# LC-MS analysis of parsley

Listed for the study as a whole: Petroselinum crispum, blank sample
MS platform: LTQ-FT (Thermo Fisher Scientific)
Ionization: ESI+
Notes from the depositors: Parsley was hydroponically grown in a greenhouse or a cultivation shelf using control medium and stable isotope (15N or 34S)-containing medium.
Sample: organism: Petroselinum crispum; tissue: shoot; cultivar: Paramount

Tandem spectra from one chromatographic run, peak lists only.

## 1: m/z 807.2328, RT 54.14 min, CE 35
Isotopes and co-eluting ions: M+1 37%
{"Mz": [271.081, 272.141, 433.027, 434.153, 476.165, 519.070, 520.180, 559.176, 560.176, 722.027, 790.221],
 "h": [963, 499, 82, 84, 48, 778, 1000, 45, 82, 40, 46]}

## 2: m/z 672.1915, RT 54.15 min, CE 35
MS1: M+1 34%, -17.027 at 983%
{"Mz": [287.253, 333.236, 475.143, 482.144, 508.245, 529.773, 553.484, 564.216, 567.874, 582.239, 586.406, 593.269, 611.518, 612.333, 613.524, 626.164, 627.418, 646.357, 650.110, 653.425, 654.241, 655.329],
 "h": [168, 117, 117, 150, 154, 109, 313, 183, 171, 117, 137, 113, 305, 180, 104, 167, 262, 117, 254, 457, 1000, 440]}

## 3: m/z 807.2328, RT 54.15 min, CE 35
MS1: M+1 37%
{"Mz": [271.038, 272.132, 273.224, 433.076, 434.138, 435.213, 519.146, 520.147, 521.119, 560.291, 561.202, 791.174],
 "h": [932, 622, 323, 76, 71, 70, 516, 838, 1000, 55, 79, 58]}

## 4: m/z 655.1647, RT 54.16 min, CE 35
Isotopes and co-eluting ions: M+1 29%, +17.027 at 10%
{"Mz": [207.143, 208.080, 209.057, 287.089, 288.098, 289.037, 313.167, 329.176, 330.055, 331.106, 369.107, 370.044, 371.117, 397.302, 433.219, 441.271, 449.023, 451.184, 525.137, 613.477, 621.281, 639.148],
 "h": [921, 857, 318, 712, 643, 388, 164, 369, 339, 210, 519, 452, 470, 210, 157, 178, 198, 223, 252, 272, 169, 1000]}

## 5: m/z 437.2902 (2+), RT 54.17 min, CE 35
{"Mz": [133.121, 147.100, 177.138, 309.206, 315.050, 358.199, 367.091, 379.753, 393.293, 402.227, 410.942, 415.168, 419.236, 427.881, 429.120, 446.272, 455.113, 476.395, 490.316, 520.087, 534.424, 578.290],
 "h": [133, 95, 138, 171, 107, 83, 386, 89, 203, 738, 339, 212, 305, 93, 89, 668, 251, 242, 1000, 75, 389, 163]}

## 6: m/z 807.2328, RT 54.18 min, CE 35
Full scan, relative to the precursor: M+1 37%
{"Mz": [271.036, 272.084, 273.113, 433.135, 434.043, 435.214, 519.092, 520.066, 521.136, 559.182, 560.255, 561.224, 723.128, 791.272],
 "h": [1000, 634, 309, 58, 57, 62, 451, 834, 947, 40, 68, 84, 43, 43]}

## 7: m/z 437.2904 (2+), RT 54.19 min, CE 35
{"Mz": [132.977, 177.094, 264.944, 323.229, 327.180, 347.395, 358.233, 366.981, 391.121, 393.339, 401.403, 402.331, 411.179, 415.273, 419.223, 446.190, 454.803, 455.406, 476.367, 490.281, 520.122, 534.406],
 "h": [130, 226, 163, 123, 119, 119, 177, 558, 202, 216, 251, 1000, 592, 471, 628, 990, 260, 238, 427, 942, 150, 437]}

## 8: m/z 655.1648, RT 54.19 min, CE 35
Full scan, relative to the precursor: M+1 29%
{"Mz": [207.028, 208.121, 209.078, 286.971, 288.123, 289.191, 330.147, 331.160, 359.273, 369.164, 370.167, 371.074, 396.228, 445.322, 450.228, 451.140, 519.142, 525.020, 613.077, 621.345, 638.336, 639.237],
 "h": [776, 549, 180, 548, 546, 608, 111, 256, 150, 384, 405, 455, 128, 142, 188, 141, 136, 156, 447, 212, 158, 1000]}

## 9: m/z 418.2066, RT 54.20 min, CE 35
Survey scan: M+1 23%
{"Mz": [134.971, 151.995, 193.001, 249.014, 284.045, 293.995, 337.040, 355.182, 359.225, 365.346, 372.770, 382.851, 388.381, 391.122, 399.350, 400.280, 401.190, 408.843],
 "h": [236, 53, 78, 125, 1000, 54, 54, 92, 42, 50, 43, 83, 45, 56, 91, 188, 68, 66]}

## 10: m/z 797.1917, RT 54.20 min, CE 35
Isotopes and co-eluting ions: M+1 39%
{"Mz": [271.043, 272.132, 432.952, 434.103, 475.963, 519.115, 520.092, 550.290, 651.313, 652.212, 711.885],
 "h": [678, 466, 54, 58, 58, 701, 1000, 46, 46, 94, 53]}

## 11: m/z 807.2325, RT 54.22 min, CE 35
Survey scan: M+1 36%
{"Mz": [271.045, 272.042, 273.116, 433.076, 434.102, 435.131, 519.096, 520.154, 521.138, 560.138, 561.238, 723.286, 791.257],
 "h": [1000, 620, 352, 60, 88, 79, 533, 860, 979, 53, 89, 40, 54]}

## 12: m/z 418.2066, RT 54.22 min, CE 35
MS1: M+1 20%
{"Mz": [132.913, 135.133, 151.929, 168.889, 193.226, 217.173, 248.077, 249.017, 255.131, 271.075, 272.166, 284.136, 299.092, 328.237, 351.270, 355.266, 359.256, 365.292, 368.730, 390.308, 400.172, 409.226],
 "h": [58, 329, 73, 83, 52, 62, 59, 130, 83, 108, 91, 1000, 63, 95, 108, 247, 53, 102, 65, 135, 441, 212]}

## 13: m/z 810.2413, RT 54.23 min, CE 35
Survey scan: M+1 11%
{"Mz": [271.028, 272.037, 273.100, 274.012, 434.076, 435.164, 436.189, 478.191, 519.180, 520.106, 521.113, 522.157, 560.404, 561.577, 562.384, 722.282, 724.224, 792.211],
 "h": [857, 870, 561, 212, 85, 60, 62, 40, 307, 637, 995, 1000, 43, 66, 57, 42, 148, 73]}

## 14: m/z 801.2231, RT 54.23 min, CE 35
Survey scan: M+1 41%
{"Mz": [286.031, 301.163, 783.336],
 "h": [98, 1000, 41]}

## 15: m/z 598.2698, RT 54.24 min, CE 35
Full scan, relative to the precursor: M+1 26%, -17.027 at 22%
{"Mz": [212.862, 225.093, 230.892, 247.152, 248.842, 265.058, 273.015, 302.875, 315.067, 320.990, 325.237, 351.168, 369.225, 371.118, 387.092, 389.023, 404.991, 406.355, 407.128, 422.112, 424.922, 562.850],
 "h": [78, 88, 679, 170, 463, 172, 87, 318, 72, 177, 136, 600, 430, 108, 854, 745, 137, 235, 1000, 60, 673, 76]}

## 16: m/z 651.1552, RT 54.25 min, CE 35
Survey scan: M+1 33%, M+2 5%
{"Mz": [271.061, 433.161, 519.109, 565.091],
 "h": [1000, 55, 627, 52]}

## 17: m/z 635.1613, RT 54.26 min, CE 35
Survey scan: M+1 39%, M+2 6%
{"Mz": [255.154, 271.068, 301.119, 387.122, 432.998, 503.002, 617.180],
 "h": [700, 1000, 93, 74, 158, 722, 41]}

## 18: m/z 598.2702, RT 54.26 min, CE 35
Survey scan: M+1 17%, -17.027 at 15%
{"Mz": [229.219, 230.844, 242.759, 247.228, 248.798, 265.149, 285.250, 302.963, 325.197, 333.096, 351.101, 369.015, 370.824, 387.169, 388.978, 404.873, 406.342, 406.961, 422.234, 424.273, 424.909, 562.799],
 "h": [123, 495, 71, 188, 445, 197, 86, 432, 152, 70, 555, 534, 74, 803, 1000, 114, 237, 921, 78, 136, 734, 82]}

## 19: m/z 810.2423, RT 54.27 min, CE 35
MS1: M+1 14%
{"Mz": [271.064, 272.109, 273.048, 274.132, 433.117, 434.164, 435.184, 436.098, 477.107, 519.115, 520.097, 521.143, 522.258, 560.249, 561.266, 562.319, 723.847, 792.160],
 "h": [946, 843, 544, 227, 64, 81, 53, 60, 47, 307, 681, 1000, 936, 53, 45, 89, 40, 100]}

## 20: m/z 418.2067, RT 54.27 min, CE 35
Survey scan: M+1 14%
{"Mz": [135.062, 192.874, 248.897, 255.893, 271.097, 272.085, 284.014, 291.134, 307.076, 312.782, 347.081, 350.888, 354.337, 368.065, 370.909, 373.090, 388.181, 408.990],
 "h": [282, 76, 71, 48, 85, 106, 1000, 57, 62, 67, 44, 51, 103, 47, 40, 109, 59, 96]}

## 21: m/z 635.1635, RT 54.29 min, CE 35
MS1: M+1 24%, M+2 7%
{"Mz": [255.015, 271.037, 301.111, 433.141, 503.052],
 "h": [347, 1000, 46, 162, 365]}

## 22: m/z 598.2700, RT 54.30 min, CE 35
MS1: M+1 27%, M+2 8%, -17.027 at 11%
{"Mz": [231.095, 247.068, 249.076, 265.191, 273.102, 283.160, 302.934, 320.880, 325.295, 332.963, 351.139, 369.065, 370.956, 387.105, 388.993, 405.024, 406.925, 422.142, 424.778, 527.184, 545.169, 580.138],
 "h": [545, 124, 262, 274, 78, 62, 256, 101, 131, 70, 485, 465, 105, 891, 688, 98, 1000, 87, 625, 56, 57, 57]}

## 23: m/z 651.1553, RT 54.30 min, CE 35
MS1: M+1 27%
{"Mz": [271.076, 272.069, 434.224, 519.041, 520.076, 566.158, 634.064],
 "h": [992, 1000, 66, 275, 916, 75, 75]}

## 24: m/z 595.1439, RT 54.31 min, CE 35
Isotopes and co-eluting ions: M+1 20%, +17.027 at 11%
{"Mz": [287.149, 301.145, 309.086, 329.162, 395.231, 413.154, 431.291, 449.243, 463.054, 541.017, 576.501, 577.196],
 "h": [1000, 338, 943, 458, 169, 43, 50, 69, 153, 49, 63, 364]}

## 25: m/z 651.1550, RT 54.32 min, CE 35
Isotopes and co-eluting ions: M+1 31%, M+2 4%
{"Mz": [271.045, 433.126, 519.126, 565.037],
 "h": [1000, 47, 632, 51]}

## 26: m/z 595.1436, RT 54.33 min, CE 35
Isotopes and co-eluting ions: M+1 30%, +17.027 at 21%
{"Mz": [287.114, 301.133, 309.184, 329.107, 353.303, 365.167, 395.156, 413.173, 431.222, 433.234, 449.176, 463.068, 541.008, 559.122, 576.518, 577.171],
 "h": [1000, 396, 578, 567, 57, 72, 212, 68, 47, 74, 46, 69, 60, 48, 95, 502]}

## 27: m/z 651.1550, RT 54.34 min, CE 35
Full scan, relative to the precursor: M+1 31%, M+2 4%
{"Mz": [271.087, 272.079, 434.080, 476.185, 519.067, 520.125, 566.181],
 "h": [1000, 964, 66, 62, 333, 986, 48]}

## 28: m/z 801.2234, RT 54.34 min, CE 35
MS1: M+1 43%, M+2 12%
{"Mz": [286.098, 301.094, 783.202],
 "h": [77, 1000, 85]}

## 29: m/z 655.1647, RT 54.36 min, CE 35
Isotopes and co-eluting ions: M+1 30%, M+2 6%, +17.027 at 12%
{"Mz": [207.058, 271.039, 287.047, 329.168, 351.168, 369.096, 448.976, 522.164, 610.343, 619.200, 636.142, 637.224],
 "h": [983, 48, 955, 178, 49, 1000, 58, 46, 43, 41, 141, 313]}

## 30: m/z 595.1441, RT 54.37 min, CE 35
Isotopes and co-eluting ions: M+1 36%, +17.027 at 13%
{"Mz": [287.147, 301.140, 309.042, 329.053, 353.177, 395.238, 413.099, 431.236, 432.982, 463.133, 577.078],
 "h": [1000, 211, 958, 444, 58, 216, 68, 69, 50, 103, 562]}

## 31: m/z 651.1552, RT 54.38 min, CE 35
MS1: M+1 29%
{"Mz": [271.098, 272.056, 434.206, 476.226, 519.241, 520.200, 566.115],
 "h": [1000, 945, 69, 45, 374, 837, 94]}

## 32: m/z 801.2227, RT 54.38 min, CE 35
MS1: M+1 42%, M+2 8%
{"Mz": [286.144, 301.102, 783.368],
 "h": [91, 1000, 62]}

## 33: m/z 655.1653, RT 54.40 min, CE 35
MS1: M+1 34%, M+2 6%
{"Mz": [207.138, 272.997, 287.043, 329.207, 351.076, 369.110, 449.125, 610.215, 636.382, 637.247],
 "h": [1000, 51, 963, 150, 97, 917, 81, 71, 234, 325]}

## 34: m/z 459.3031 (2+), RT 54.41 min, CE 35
{"Mz": [133.095, 221.176, 233.213, 264.785, 267.168, 309.000, 323.241, 367.271, 371.330, 383.027, 385.313, 402.277, 411.203, 415.236, 432.348, 441.290, 446.212, 490.341, 499.472, 520.249, 534.183, 578.378],
 "h": [190, 205, 135, 349, 283, 376, 139, 462, 199, 158, 248, 328, 155, 269, 337, 964, 1000, 621, 165, 289, 523, 221]}

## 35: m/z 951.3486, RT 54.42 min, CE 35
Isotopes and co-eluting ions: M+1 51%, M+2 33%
{"Mz": [270.987, 313.314, 396.320, 519.259, 717.569, 742.170, 753.567, 770.296, 774.117, 775.329, 865.220, 915.417, 933.173],
 "h": [474, 42, 42, 882, 64, 58, 120, 57, 49, 99, 44, 178, 1000]}

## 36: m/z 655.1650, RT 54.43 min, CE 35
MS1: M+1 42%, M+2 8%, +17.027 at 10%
{"Mz": [207.035, 272.111, 273.204, 287.142, 329.183, 369.142, 449.145, 522.151, 610.378, 611.272, 636.141, 637.305],
 "h": [944, 60, 50, 963, 117, 1000, 112, 57, 117, 42, 252, 505]}

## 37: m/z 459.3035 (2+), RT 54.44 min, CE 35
{"Mz": [133.040, 177.117, 221.073, 265.158, 267.177, 309.245, 353.089, 366.969, 383.175, 385.341, 397.154, 402.279, 411.053, 415.248, 441.223, 446.325, 476.150, 490.280, 519.950, 520.568, 534.336, 578.385],
 "h": [159, 120, 97, 177, 108, 152, 84, 244, 114, 99, 133, 397, 225, 105, 386, 1000, 351, 718, 101, 137, 670, 213]}

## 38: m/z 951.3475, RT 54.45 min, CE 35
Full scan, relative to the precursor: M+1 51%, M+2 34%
{"Mz": [271.032, 519.149, 521.224, 703.403, 780.460, 817.205, 907.381, 933.209],
 "h": [46, 610, 66, 85, 52, 53, 44, 1000]}

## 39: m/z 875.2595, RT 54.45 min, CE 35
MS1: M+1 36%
{"Mz": [271.040, 313.245, 471.287, 519.151, 573.181, 591.035, 609.098, 627.155, 743.271, 781.371, 813.130, 820.913, 831.425, 839.062, 857.159],
 "h": [305, 53, 44, 565, 57, 75, 85, 112, 62, 48, 219, 47, 56, 99, 1000]}

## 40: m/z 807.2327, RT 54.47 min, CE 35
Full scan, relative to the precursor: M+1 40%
{"Mz": [271.064, 433.127, 519.110, 559.243],
 "h": [844, 86, 1000, 59]}

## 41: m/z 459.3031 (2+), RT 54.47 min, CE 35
{"Mz": [177.035, 221.296, 265.046, 267.132, 308.991, 367.159, 385.080, 397.068, 402.298, 411.283, 424.988, 432.084, 441.242, 446.337, 450.000, 476.225, 490.357, 499.234, 520.277, 534.431, 564.242, 578.386],
 "h": [262, 105, 198, 224, 153, 105, 108, 154, 695, 270, 152, 208, 354, 1000, 100, 425, 838, 301, 441, 589, 102, 203]}

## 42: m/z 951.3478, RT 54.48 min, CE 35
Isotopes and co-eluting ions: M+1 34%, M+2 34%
{"Mz": [271.052, 272.136, 519.081, 548.813, 667.393, 685.334, 703.169, 709.330, 789.464, 807.730, 908.162, 915.126, 933.073],
 "h": [254, 46, 957, 73, 106, 110, 102, 65, 47, 62, 55, 53, 1000]}

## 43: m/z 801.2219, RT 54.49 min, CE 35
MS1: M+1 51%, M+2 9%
{"Mz": [286.027, 286.985, 301.055, 302.101, 784.304],
 "h": [64, 67, 1000, 625, 151]}

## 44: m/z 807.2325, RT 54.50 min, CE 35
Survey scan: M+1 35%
{"Mz": [271.092, 433.048, 519.097, 559.126],
 "h": [881, 84, 1000, 62]}

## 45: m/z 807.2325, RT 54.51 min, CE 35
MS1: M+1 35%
{"Mz": [271.043, 272.131, 433.125, 434.239, 519.080, 520.118, 559.136, 560.260, 790.246],
 "h": [956, 494, 73, 77, 772, 1000, 51, 83, 48]}

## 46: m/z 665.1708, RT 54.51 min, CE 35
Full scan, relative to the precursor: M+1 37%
{"Mz": [285.071, 447.140, 532.655, 533.267, 579.070],
 "h": [1000, 43, 46, 463, 74]}

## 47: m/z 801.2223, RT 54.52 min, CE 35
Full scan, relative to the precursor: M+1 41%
{"Mz": [285.973, 287.036, 301.084, 302.163, 784.387],
 "h": [116, 49, 1000, 616, 127]}

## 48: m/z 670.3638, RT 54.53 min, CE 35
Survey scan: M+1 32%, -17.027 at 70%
{"Mz": [219.165, 270.960, 272.208, 286.168, 300.940, 314.715, 347.133, 348.048, 432.943, 434.023, 474.285, 507.186, 508.269, 540.340, 588.801, 620.102, 624.841, 626.157, 634.258, 635.236, 636.174, 652.280],
 "h": [60, 907, 1000, 49, 79, 48, 199, 80, 315, 433, 191, 52, 55, 75, 43, 42, 42, 94, 95, 62, 53, 591]}

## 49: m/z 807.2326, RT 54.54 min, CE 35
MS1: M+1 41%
{"Mz": [271.103, 433.087, 519.098, 559.283],
 "h": [923, 93, 1000, 85]}

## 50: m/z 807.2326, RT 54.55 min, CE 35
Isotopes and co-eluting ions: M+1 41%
{"Mz": [271.080, 272.028, 433.138, 434.153, 519.087, 520.181, 559.107, 560.157, 722.097],
 "h": [891, 561, 68, 102, 597, 1000, 49, 90, 51]}

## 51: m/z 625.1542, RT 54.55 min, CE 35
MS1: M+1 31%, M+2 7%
{"Mz": [177.106, 287.110, 329.141, 339.104, 395.125, 487.242, 589.116, 606.592, 607.310],
 "h": [199, 1000, 204, 753, 89, 67, 52, 149, 205]}

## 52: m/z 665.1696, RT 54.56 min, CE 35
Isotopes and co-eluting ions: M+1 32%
{"Mz": [285.086, 447.210, 533.081, 579.078],
 "h": [1000, 49, 514, 80]}

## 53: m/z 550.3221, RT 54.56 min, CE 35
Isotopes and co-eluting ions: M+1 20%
{"Mz": [203.085, 301.061, 302.186, 463.010, 464.101, 497.158, 506.159, 514.980, 532.291, 533.214],
 "h": [60, 455, 1000, 65, 258, 143, 100, 47, 249, 85]}

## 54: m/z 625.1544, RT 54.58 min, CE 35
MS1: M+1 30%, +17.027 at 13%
{"Mz": [176.971, 287.096, 329.075, 339.123, 395.234, 589.185, 606.169, 607.112],
 "h": [285, 1000, 240, 810, 92, 51, 110, 221]}

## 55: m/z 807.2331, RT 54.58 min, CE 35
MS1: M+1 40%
{"Mz": [270.992, 272.038, 433.114, 434.221, 519.119, 520.164, 559.308, 560.219],
 "h": [878, 550, 96, 52, 698, 1000, 70, 120]}

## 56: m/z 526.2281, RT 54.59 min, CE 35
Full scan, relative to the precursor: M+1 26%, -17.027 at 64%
{"Mz": [165.107, 270.990, 290.814, 309.128, 326.936, 380.037, 482.348, 490.466, 508.237, 508.944],
 "h": [142, 136, 87, 1000, 60, 52, 80, 44, 272, 114]}

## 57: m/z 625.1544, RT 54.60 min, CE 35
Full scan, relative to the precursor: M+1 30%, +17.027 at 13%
{"Mz": [177.007, 178.049, 261.075, 287.042, 288.132, 329.170, 330.146, 339.158, 340.055, 366.207, 395.104, 396.202, 417.347, 432.269, 450.291, 488.107, 564.527, 571.972, 582.310, 590.167, 602.463, 608.034],
 "h": [296, 213, 83, 814, 857, 429, 345, 1000, 634, 116, 183, 192, 49, 69, 50, 54, 60, 68, 44, 131, 54, 965]}

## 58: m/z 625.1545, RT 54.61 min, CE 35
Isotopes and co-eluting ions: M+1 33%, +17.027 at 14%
{"Mz": [176.999, 286.993, 329.181, 339.130, 395.161, 606.447, 607.231],
 "h": [281, 1000, 292, 816, 108, 71, 188]}

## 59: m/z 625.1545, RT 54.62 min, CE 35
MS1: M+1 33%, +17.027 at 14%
{"Mz": [177.057, 178.135, 287.165, 288.139, 329.135, 330.173, 339.085, 340.057, 366.140, 395.440, 396.288, 431.437, 450.153, 487.169, 488.216, 506.284, 526.094, 572.215, 582.299, 589.666, 608.114, 617.384],
 "h": [312, 161, 751, 563, 443, 429, 668, 693, 56, 120, 340, 63, 145, 59, 79, 56, 49, 120, 70, 103, 1000, 57]}

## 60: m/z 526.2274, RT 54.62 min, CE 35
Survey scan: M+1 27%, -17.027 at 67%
{"Mz": [164.991, 290.795, 309.100, 326.913, 344.409, 345.164, 380.177, 482.313, 490.838, 508.130, 508.895],
 "h": [90, 59, 1000, 52, 135, 76, 72, 91, 45, 147, 84]}
